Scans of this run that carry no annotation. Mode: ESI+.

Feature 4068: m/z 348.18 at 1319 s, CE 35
225.013 6
243.121 21
312.246 35
330.197 100

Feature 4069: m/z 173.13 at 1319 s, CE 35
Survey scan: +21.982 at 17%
59.013 16
115.874 10
127.156 52
128.150 13
131.900 100
154.964 24

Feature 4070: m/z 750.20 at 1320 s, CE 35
309.022 34
650.004 70
731.522 100

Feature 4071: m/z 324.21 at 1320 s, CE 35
268.254 100

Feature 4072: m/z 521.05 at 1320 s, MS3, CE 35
150.073 12
167.747 12
210.140 18
227.650 6
293.930 5
312.295 8
318.194 100
371.213 21
413.080 13
491.886 27

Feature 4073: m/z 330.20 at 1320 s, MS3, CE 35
224.846 5
312.156 100

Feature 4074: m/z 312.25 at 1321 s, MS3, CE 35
225.090 100
284.047 4

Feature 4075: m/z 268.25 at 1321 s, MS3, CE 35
212.014 100

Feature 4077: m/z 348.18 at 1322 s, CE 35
225.090 9
242.914 40
302.308 7
312.216 43
330.174 100

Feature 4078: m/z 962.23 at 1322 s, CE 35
583.538 100
787.948 77
844.948 90

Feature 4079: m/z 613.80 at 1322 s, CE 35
408.375 65
452.308 46
481.977 55
513.825 27
529.234 34
542.022 45
550.461 39
575.708 30
577.021 26
597.447 100

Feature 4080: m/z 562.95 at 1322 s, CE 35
302.029 35
341.262 49
358.313 35
359.029 100
385.417 54
414.097 20
429.093 20
472.075 44
517.133 18
544.283 84

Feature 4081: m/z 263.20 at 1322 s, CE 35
113.982 11
132.028 66
199.119 32
217.048 65
220.959 14
222.067 87
245.093 100

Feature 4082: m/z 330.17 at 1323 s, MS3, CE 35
105.898 5
201.443 5
243.156 5
299.972 4
312.199 100

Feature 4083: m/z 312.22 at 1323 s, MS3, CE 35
197.025 11
200.610 10
225.063 100
227.290 11

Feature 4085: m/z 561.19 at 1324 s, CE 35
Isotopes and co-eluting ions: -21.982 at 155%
268.286 4
340.163 15
429.989 4
453.285 6
471.353 21
472.302 8
476.765 5
489.383 20
543.335 100

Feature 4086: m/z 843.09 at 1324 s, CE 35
489.970 100

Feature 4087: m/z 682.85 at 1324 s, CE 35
519.110 12
533.770 27
554.652 15
562.726 16
563.544 19
572.392 100
581.925 8
622.873 9
664.924 8
673.929 16

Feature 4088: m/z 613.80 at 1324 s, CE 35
287.260 23
332.174 20
403.995 33
451.120 23
499.535 33
523.496 17
562.065 18
567.317 45
577.046 55
595.305 100

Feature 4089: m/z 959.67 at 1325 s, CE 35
477.441 97
810.549 100
950.200 25

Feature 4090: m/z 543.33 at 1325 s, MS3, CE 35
231.737 5
244.068 9
340.143 100
351.214 49
415.732 8
453.387 68
471.161 12
500.353 15

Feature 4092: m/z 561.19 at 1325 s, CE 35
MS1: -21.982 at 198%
244.200 4
339.882 5
430.372 8
460.505 7
471.278 55
489.340 14
501.101 5
543.299 100

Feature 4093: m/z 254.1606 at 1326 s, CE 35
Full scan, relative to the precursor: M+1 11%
194.085 39
195.081 100
196.140 55
237.132 33
238.167 30

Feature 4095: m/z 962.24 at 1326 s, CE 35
550.065 22
606.621 100
847.658 16

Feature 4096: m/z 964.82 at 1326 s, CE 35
600.595 100

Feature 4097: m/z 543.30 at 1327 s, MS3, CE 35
226.106 36
244.101 29
250.180 15
322.238 26
340.090 24
351.313 65
358.296 35
384.456 13
453.103 100
471.308 77

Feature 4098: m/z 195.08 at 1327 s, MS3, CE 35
98.036 6
125.032 10
167.147 100

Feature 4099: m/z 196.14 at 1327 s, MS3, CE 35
98.213 5
98.872 7
126.178 5
154.144 7
168.100 100
178.479 11

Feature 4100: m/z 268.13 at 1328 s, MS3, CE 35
212.127 100
252.145 9

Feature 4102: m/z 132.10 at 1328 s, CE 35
85.930 100

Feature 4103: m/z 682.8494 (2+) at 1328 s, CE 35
204.024 30
360.088 21
518.736 32
563.288 25
572.416 100
573.152 25
673.894 30
958.563 94
1143.727 32
1161.654 26

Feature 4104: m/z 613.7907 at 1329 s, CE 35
254.232 25
416.117 63
439.221 99
451.208 45
467.937 23
532.549 100
548.174 93
550.559 51
555.475 35
573.123 40

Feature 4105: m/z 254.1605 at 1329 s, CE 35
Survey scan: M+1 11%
194.148 34
195.083 100
196.121 77
213.038 8
237.293 22
238.240 59

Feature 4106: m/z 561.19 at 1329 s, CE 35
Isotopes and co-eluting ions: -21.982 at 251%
340.154 19
460.227 5
471.292 47
489.328 18
543.269 100
544.214 4

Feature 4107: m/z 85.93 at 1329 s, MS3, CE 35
69.003 100

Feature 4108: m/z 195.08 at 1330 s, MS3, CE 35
96.961 5
123.130 6
167.079 100
190.738 14

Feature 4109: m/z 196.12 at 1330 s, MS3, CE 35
70.880 5
99.116 4
125.843 4
167.137 12
168.112 100

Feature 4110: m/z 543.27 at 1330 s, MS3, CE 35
183.991 7
226.007 6
244.363 10
250.212 5
340.187 100
351.280 52
358.375 22
453.294 67
471.266 12

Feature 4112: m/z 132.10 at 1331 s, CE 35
85.874 100

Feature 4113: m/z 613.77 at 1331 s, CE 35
336.748 100
391.418 28
497.940 16
516.366 23
539.345 21
568.628 46
595.276 34
596.326 48

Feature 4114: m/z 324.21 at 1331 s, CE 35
268.271 100

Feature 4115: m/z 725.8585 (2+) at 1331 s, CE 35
517.487 19
543.320 20
577.493 16
606.341 15
606.973 15
615.434 100
717.126 14
1044.554 39
1212.493 18
1229.671 24

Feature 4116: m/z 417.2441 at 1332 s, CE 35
157.053 7
226.944 7
269.219 11
304.209 100
358.354 7
381.404 15
382.118 6
399.401 16
400.312 82
408.249 43

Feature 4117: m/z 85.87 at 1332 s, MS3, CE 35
68.829 100

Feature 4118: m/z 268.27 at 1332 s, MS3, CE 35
212.035 100
252.125 7

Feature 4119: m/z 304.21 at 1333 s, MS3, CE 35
175.095 100
225.990 20
244.223 16
245.156 21
258.130 8
269.299 9
286.266 15
287.271 81

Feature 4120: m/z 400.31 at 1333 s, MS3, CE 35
140.257 7
226.492 7
241.038 81
269.110 62
287.187 100
354.267 4
383.387 8

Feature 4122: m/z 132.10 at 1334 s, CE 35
86.016 100

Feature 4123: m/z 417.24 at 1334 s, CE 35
157.091 13
173.047 7
269.103 16
286.244 50
287.173 13
304.234 100
358.301 6
399.270 22
400.278 92
407.926 12

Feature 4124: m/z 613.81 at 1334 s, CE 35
432.133 100
491.324 88
525.335 39
596.490 32

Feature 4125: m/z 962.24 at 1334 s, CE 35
554.224 62
701.744 41
702.640 50
807.410 73
944.535 100

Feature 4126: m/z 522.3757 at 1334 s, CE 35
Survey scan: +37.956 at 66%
276.322 6
391.306 100
406.072 26
434.247 9
504.569 9

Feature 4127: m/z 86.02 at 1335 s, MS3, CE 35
68.913 100

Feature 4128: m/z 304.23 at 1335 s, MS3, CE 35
116.083 8
156.987 15
175.209 31
190.494 9
227.172 5
244.959 11
269.380 5
270.290 12
286.265 100
287.116 21

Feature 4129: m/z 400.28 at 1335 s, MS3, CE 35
241.207 28
244.128 7
269.139 100
287.168 78

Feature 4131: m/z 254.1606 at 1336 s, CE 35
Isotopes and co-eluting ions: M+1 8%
194.094 64
195.143 100
220.050 5
237.156 59

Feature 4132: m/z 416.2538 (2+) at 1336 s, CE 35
173.057 24
407.765 54
596.447 11
613.594 20
614.578 39
631.551 100
632.566 41
685.468 43
686.596 19
703.618 17

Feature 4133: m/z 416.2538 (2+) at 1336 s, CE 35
269.102 20
286.154 40
287.233 31
304.238 100
399.250 21
400.344 86
407.779 19
408.414 32
631.476 16
632.502 37

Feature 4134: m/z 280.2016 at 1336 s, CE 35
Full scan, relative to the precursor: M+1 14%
151.125 17
235.167 100
263.195 5

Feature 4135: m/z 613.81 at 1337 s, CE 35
367.179 26
429.005 23
451.139 53
473.890 52
486.489 100
495.862 42
510.311 64
542.464 57
577.077 24
596.542 30

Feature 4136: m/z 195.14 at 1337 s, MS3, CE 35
97.951 11
125.024 15
167.110 100

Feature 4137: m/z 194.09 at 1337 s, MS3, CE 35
97.032 6
166.131 100
177.114 5

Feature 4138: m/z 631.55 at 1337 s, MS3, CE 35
258.574 5
468.267 4
485.672 16
486.496 13
503.468 100
587.584 14
613.447 26
614.448 26

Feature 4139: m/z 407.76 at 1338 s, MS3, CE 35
173.139 57
201.313 20
266.188 17
307.744 45
384.962 83
385.814 37
399.313 100

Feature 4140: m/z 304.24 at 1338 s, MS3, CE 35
156.925 12
157.920 7
175.021 67
244.144 22
245.249 8
252.125 17
269.249 14
270.155 12
286.339 53
287.247 100

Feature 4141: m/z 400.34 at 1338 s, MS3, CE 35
241.199 100
269.174 76
287.186 83
382.261 14

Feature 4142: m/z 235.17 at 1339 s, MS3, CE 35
151.106 100

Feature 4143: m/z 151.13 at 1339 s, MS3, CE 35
104.969 33
134.162 100

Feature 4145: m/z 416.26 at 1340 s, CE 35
173.081 25
200.844 7
316.825 14
320.882 8
334.768 4
389.952 14
392.464 5
400.429 16
407.667 100
409.696 5

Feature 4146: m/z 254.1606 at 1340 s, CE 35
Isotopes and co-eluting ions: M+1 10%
194.089 69
195.051 100
212.257 4
220.222 5
237.177 53

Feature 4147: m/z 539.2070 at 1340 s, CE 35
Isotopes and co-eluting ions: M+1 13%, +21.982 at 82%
204.115 8
318.134 26
393.188 4
413.203 4
521.183 100
529.551 4

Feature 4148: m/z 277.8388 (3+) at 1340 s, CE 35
173.112 10
200.992 12
271.969 12
316.323 100

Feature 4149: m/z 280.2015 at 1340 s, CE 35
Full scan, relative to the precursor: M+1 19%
151.083 20
235.278 100
263.127 5

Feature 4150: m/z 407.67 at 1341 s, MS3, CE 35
147.116 6
173.162 11
200.940 9
307.998 10
364.545 6
381.823 7
384.675 12
390.025 7
398.298 20
398.929 100

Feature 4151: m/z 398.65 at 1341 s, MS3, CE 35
163.040 11
173.161 9
208.268 46
334.693 18
375.835 25
380.257 10
383.584 28
389.335 100
390.023 47

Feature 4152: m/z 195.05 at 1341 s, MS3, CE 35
97.964 9
125.010 19
167.036 100

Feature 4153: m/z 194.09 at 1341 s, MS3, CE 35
70.031 5
96.964 7
166.061 100
176.185 7
177.093 6

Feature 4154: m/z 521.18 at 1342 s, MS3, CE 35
150.264 18
203.982 22
297.401 12
312.226 15
317.878 100
348.103 15
354.320 24
430.924 37
467.486 14
492.055 19

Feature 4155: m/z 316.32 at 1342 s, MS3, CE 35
129.030 13
147.055 12
226.175 12
241.122 16
258.126 30
289.690 20
294.322 62
298.577 95
307.729 100
308.335 27

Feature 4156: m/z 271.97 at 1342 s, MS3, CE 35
173.067 6
213.765 7
226.154 8
242.914 18
246.309 15
260.223 100
261.880 9
263.312 8
266.176 54

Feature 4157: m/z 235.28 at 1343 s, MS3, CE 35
151.053 100

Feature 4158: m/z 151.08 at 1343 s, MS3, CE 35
132.893 100

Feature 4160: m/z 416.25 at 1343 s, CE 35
173.132 100
200.995 41
261.194 14
304.322 13
316.340 63
373.053 22
385.798 12
390.007 28
400.379 20
408.495 49

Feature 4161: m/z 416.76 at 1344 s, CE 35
173.149 29
201.110 16
269.215 15
286.167 44
287.174 21
304.232 100
316.300 11
381.432 15
399.423 9
400.397 98

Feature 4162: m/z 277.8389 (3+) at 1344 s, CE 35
173.076 10
200.946 10
271.924 15
316.336 100

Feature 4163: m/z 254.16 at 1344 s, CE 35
194.114 64
195.093 100
220.130 5
237.123 49

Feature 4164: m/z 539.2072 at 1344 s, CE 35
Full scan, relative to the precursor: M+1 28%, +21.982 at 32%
204.108 4
318.265 38
335.903 4
431.167 6
464.419 4
521.070 100

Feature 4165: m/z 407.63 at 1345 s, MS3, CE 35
172.916 12
243.910 6
364.449 12
377.122 7
380.877 10
385.250 7
385.874 8
389.768 30
390.411 6
398.737 100

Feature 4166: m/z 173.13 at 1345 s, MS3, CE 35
59.828 6
70.144 4
85.792 33
86.930 70
105.000 54
126.033 12
128.092 100
137.681 9
154.969 10

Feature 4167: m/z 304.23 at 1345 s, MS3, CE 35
157.309 11
175.046 43
226.117 9
244.189 12
245.105 18
252.289 9
269.228 20
270.292 8
286.171 42
287.241 100

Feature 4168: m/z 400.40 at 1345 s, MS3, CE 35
226.237 7
241.183 57
269.214 39
287.154 100
341.104 4
383.361 7

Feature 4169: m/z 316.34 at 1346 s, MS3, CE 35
129.078 14
130.090 9
147.056 11
226.122 8
241.187 10
258.160 20
294.226 46
298.503 42
299.367 12
307.761 100

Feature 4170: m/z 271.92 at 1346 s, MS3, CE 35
86.015 30
129.957 17
201.460 6
221.289 11
245.207 41
256.469 23
260.348 100
261.458 17
263.521 39
266.036 45

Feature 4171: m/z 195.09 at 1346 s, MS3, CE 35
125.022 18
167.135 100

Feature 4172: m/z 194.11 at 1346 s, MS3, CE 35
69.891 5
97.085 8
125.061 5
166.093 100
176.158 7
177.074 5

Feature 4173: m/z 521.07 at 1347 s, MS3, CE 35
167.717 65
210.099 62
228.143 26
371.079 100
372.017 37
374.003 12
459.403 21

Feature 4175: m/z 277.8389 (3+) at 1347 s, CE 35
173.089 10
200.980 11
272.048 13
316.364 100

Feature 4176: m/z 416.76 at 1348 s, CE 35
157.141 12
173.043 23
269.123 15
286.154 41
287.232 20
304.203 100
316.661 13
381.366 12
398.666 18
400.302 85

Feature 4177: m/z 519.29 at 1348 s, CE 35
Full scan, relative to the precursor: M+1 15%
242.234 22
243.309 17
260.172 74
261.148 47
278.087 72
370.449 100
406.280 17
484.420 14
501.254 15
502.301 25

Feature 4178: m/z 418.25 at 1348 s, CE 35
157.012 12
241.253 9
269.244 11
270.179 9
286.166 45
287.264 43
304.177 100
305.252 55
400.289 65
401.304 61

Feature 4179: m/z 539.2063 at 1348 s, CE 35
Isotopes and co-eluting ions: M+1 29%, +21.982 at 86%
203.860 5
318.267 53
336.091 10
370.847 10
431.179 22
521.102 100

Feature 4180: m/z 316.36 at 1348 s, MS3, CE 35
226.129 9
241.121 13
258.209 24
276.394 12
285.667 13
288.292 8
294.513 28
298.483 73
299.274 9
307.725 100

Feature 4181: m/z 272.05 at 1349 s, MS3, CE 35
233.950 13
246.726 14
253.142 6
255.199 7
260.286 100
262.025 26
263.397 14
266.282 64

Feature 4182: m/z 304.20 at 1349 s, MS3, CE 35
172.132 6
175.144 43
226.158 8
245.117 9
251.758 9
269.215 5
286.213 36
287.197 100

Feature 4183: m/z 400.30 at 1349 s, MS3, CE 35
241.105 65
252.322 10
269.158 51
287.234 100

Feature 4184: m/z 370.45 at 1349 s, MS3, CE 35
193.023 20
224.086 80
242.186 100
257.462 22
285.415 30
334.350 12
335.488 19
336.138 16
352.230 57
353.271 28

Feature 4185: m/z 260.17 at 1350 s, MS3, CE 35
128.998 20
214.122 100
242.137 5

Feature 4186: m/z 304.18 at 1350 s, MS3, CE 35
157.000 25
175.103 100
286.103 17
287.037 98
287.654 11

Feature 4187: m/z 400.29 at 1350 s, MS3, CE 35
241.110 65
269.105 49
287.237 100
382.307 11
383.428 5

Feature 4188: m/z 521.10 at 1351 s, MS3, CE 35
167.746 15
210.030 26
228.195 19
255.000 14
318.045 100
335.842 18
372.304 7
413.105 8
431.087 4

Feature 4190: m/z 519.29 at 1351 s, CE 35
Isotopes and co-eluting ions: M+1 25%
166.955 10
242.215 25
260.185 49
261.073 36
278.176 100
352.401 11
370.267 77
474.391 10
501.359 28
502.250 18

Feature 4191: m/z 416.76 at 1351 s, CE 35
157.075 9
173.101 10
241.241 8
269.058 14
286.201 40
287.232 20
304.260 100
316.330 9
400.293 100
407.656 37

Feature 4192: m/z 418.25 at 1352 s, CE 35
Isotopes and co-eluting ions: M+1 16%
157.126 9
241.212 12
269.112 14
286.176 41
287.193 33
304.175 100
305.235 44
381.438 8
400.219 95
401.291 65

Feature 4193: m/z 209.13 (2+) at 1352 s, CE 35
132.018 8
176.973 6
185.996 22
190.841 4
199.980 100
286.184 38

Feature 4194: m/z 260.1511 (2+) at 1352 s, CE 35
213.091 17
213.811 14
227.548 17
236.978 24
251.537 21
278.151 19
370.370 15
388.414 31
406.354 100
407.408 15

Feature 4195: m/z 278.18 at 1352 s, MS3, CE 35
260.161 80
261.245 100

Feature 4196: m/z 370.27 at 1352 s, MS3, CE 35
147.338 7
196.699 36
224.184 100
242.141 38
285.398 25
318.622 9
352.359 79
353.434 67

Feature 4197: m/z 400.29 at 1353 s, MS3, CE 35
241.163 87
269.141 49
287.215 100
382.322 7
383.445 6

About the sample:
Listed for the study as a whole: food metagenome, blank sample
Acquired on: LTQ-FT (Thermo Fisher Scientific)
This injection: organism: food metagenome; food: Cheese (Parmesan)
Study: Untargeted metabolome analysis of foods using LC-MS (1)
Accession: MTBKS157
